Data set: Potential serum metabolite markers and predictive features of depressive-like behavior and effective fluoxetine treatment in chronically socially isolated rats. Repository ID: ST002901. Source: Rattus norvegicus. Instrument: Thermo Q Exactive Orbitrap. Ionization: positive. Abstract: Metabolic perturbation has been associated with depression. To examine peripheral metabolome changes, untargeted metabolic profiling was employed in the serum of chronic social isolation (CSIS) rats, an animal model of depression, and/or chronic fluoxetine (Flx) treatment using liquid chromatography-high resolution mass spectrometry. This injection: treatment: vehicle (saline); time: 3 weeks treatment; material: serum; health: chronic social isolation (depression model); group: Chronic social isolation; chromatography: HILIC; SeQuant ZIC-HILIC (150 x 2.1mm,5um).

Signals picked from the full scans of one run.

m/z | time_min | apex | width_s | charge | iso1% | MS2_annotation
83.0602 | 0.17 | 5.3e7 | 24 | - | - |
95.0602 | 0.40 | 2.4e6 | 14 | - | - |
429.3718 | 0.87 | 1.4e7 | 10 | 1 | 33 | C29H49O2+
83.0602 | 0.93 | 6.0e7 | 35 | - | - |
369.3508 | 0.93 | 2.2e7 | 10 | 1 | 29 | C27H45+
301.2154 | 0.93 | 7.5e6 | 10 | - | - |
303.2310 | 0.93 | 4.4e6 | 14 | - | - |
338.3408 | 0.93 | 2.8e6 | 20 | - | - |
367.3350 | 0.93 | 2.6e6 | 10 | 1 | 34 |
722.6047 | 0.93 | 2.4e6 | 10 | - | - |
118.0649 | 0.93 | 2.4e6 | 14 | - | - |
738.5991 | 0.93 | 2.3e6 | 10 | - | - |
226.1797 | 0.93 | 2.1e6 | 17 | - | - |
228.1952 | 0.93 | 2.1e6 | 14 | 1 | 11 |
319.2258 | 0.93 | 1.9e6 | 10 | - | - |
671.5736 | 0.93 | 1.7e6 | 10 | 1 | 57 |
512.4139 | 0.98 | 2.6e6 | 17 | - | - |
83.0602 | 1.04 | 1.2e8 | 14 | - | - |
146.0597 | 1.04 | 4.0e6 | 10 | - | - | C9H8NO+
100.0754 | 1.04 | 3.6e6 | 14 | - | - |
195.1223 | 1.04 | 3.1e6 | 17 | - | - |
179.1174 | 1.04 | 1.8e6 | 10 | - | - | C10H15N2O+
210.1483 | 1.10 | 2.3e6 | 14 | - | - | C12H20NO2+
254.0933 | 1.16 | 2.8e7 | 14 | 1 | 14 |
205.0409 | 1.16 | 8.6e6 | 14 | - | - | C12H10ClO+
152.1065 | 1.16 | 8.2e6 | 14 | - | - | C9H14NO+
223.0514 | 1.16 | 7.3e6 | 14 | 1 | 13 |
177.0460 | 1.16 | 4.3e6 | 14 | 1 | 11 | C11H10Cl+
207.0379 | 1.16 | 2.7e6 | 14 | 1 | 13 |
202.0856 | 1.33 | 3.3e6 | 14 | 1 | 13 |
146.0596 | 1.33 | 2.9e6 | 14 | - | - |
123.0549 | 1.33 | 2.3e6 | 14 | - | - | C6H7N2O+
240.0781 | 1.39 | 1.0e8 | 14 | 1 | 13 | C12H15ClNO2+
223.0515 | 1.39 | 9.5e6 | 14 | 1 | 13 | C12H12ClO2+
205.0410 | 1.39 | 4.1e6 | 14 | - | - |
177.0461 | 1.39 | 3.5e6 | 14 | - | - |
233.0916 | 1.39 | 2.9e6 | 10 | - | - | C12H13N2O3+
210.1120 | 1.39 | 2.7e6 | 10 | - | - | C11H16NO3+
100.0754 | 1.50 | 2.4e6 | 13 | - | - |
123.0549 | 1.55 | 1.5e8 | 10 | 1 | 7 | Nicotinamide, C6H6N2O [M+H]+
118.0648 | 1.55 | 1.0e7 | 13 | - | - |
180.0649 | 1.55 | 9.0e6 | 16 | - | - | Hippuric acid, C9H9NO3 [M+H]+
146.0596 | 1.55 | 5.4e6 | 10 | 1 | 10 |
174.0544 | 1.55 | 2.8e6 | 10 | - | - |
164.0700 | 1.55 | 2.7e6 | 10 | - | - |
196.0962 | 1.55 | 1.8e6 | 13 | - | - |
83.0602 | 1.61 | 7.4e7 | 20 | - | - |
162.0545 | 1.61 | 5.8e6 | 13 | 1 | 10 |
223.0515 | 1.61 | 5.6e6 | 16 | 1 | 12 | C12H12ClO2+
206.1382 | 1.61 | 4.4e6 | 10 | - | - | C9H20NO4+
111.0551 | 1.61 | 2.7e6 | 13 | - | - | C5H7N2O+
219.1123 | 1.61 | 2.2e6 | 13 | - | - |
205.0410 | 1.61 | 2.2e6 | 16 | 1 | 12 | C12H10ClO+
240.0780 | 1.66 | 5.9e7 | 19 | 1 | 13 | C12H15ClNO2+
220.1173 | 1.77 | 1.5e7 | 10 | - | - | pantothenic acid, C9H17NO5 [M+H]+
386.1351 | 1.77 | 1.3e7 | 10 | 1 | 19 |
139.0498 | 1.77 | 2.4e6 | 13 | - | - |
153.0654 | 1.83 | 9.8e7 | 13 | 1 | 8 |
177.0653 | 1.83 | 4.6e7 | 13 | 1 | 9 |
154.0493 | 1.83 | 1.9e7 | 13 | 1 | 7 | C7H8NO3+
136.0388 | 1.83 | 6.1e6 | 13 | - | - | C7H6NO2+
144.9818 | 1.83 | 1.9e6 | 67 | - | - |
162.0546 | 1.94 | 2.4e6 | 10 | - | - |
126.0182 | 1.94 | 1.8e6 | 17 | - | - |
95.0601 | 1.99 | 2.5e6 | 95 | - | - | C5H7N2+
83.0602 | 2.05 | 8.4e7 | 29 | 1 | 5 |
649.4740 | 2.05 | 1.9e7 | 13 | 1 | 45 |
185.1279 | 2.05 | 3.9e6 | 10 | 1 | 9 | C9H17N2O2+
224.0741 | 2.10 | 2.3e6 | 23 | 1 | 8 |
151.0610 | 2.10 | 2.2e6 | 10 | 1 | 10 | C6H7N4O+
224.0831 | 2.15 | 3.4e8 | 26 | 1 | 13 | C12H15ClNO+
207.0566 | 2.15 | 9.0e7 | 26 | 1 | 12 | C12H12ClO+
166.0414 | 2.15 | 3.7e7 | 26 | 1 | 9 | C9H9ClN+
125.0149 | 2.15 | 3.5e7 | 26 | - | - | C7H6Cl+
179.0617 | 2.15 | 2.3e7 | 26 | 1 | 12 | C11H12Cl+
127.0119 | 2.15 | 1.1e7 | 23 | 1 | 8 |
206.0726 | 2.15 | 5.0e6 | 23 | 1 | 12 |
163.0304 | 2.15 | 2.8e6 | 26 | 1 | 13 | C10H8Cl+
189.0461 | 2.15 | 2.6e6 | 26 | 1 | 14 | C12H10Cl+
165.0097 | 2.15 | 2.1e6 | 26 | 1 | 10 |
83.0602 | 2.21 | 8.3e7 | 13 | 1 | 5 |
81.0446 | 2.21 | 5.8e6 | 62 | - | - | C4H5N2+
224.0933 | 2.21 | 1.7e6 | 33 | - | - |
254.0934 | 2.31 | 9.0e6 | 36 | 1 | 13 | C13H17ClNO2+
81.0446 | 2.31 | 5.7e6 | 23 | - | - | C4H5N2+
95.0602 | 2.31 | 2.5e6 | 91 | - | - | C5H7N2+
100.0754 | 2.37 | 2.0e6 | 85 | - | - |
83.0603 | 2.48 | 4.5e7 | 16 | 1 | 8 |
251.1206 | 2.65 | 2.7e6 | 17 | 1 | 12 | C13H19N2OS+
150.0581 | 2.70 | 9.6e6 | 13 | 1 | 6 |
649.4747 | 2.70 | 4.7e6 | 10 | 1 | 45 |
86.0598 | 2.70 | 4.1e6 | 10 | 1 | 5 |
402.1305 | 2.76 | 9.3e6 | 16 | 1 | 20 |
81.0446 | 2.76 | 5.2e6 | 42 | - | - |
170.0808 | 2.81 | 3.2e6 | 13 | 1 | 7 | C8H12NO3+
83.0602 | 2.92 | 7.9e7 | 32 | - | - |
184.0601 | 2.92 | 5.4e6 | 16 | 1 | 10 |
217.1178 | 2.92 | 3.8e6 | 13 | 1 | 10 | C9H17N2O4+
130.0496 | 2.92 | 2.7e6 | 16 | 1 | 6 |
162.0580 | 2.97 | 6.3e7 | 16 | 1 | 7 | C6H12NO2S+
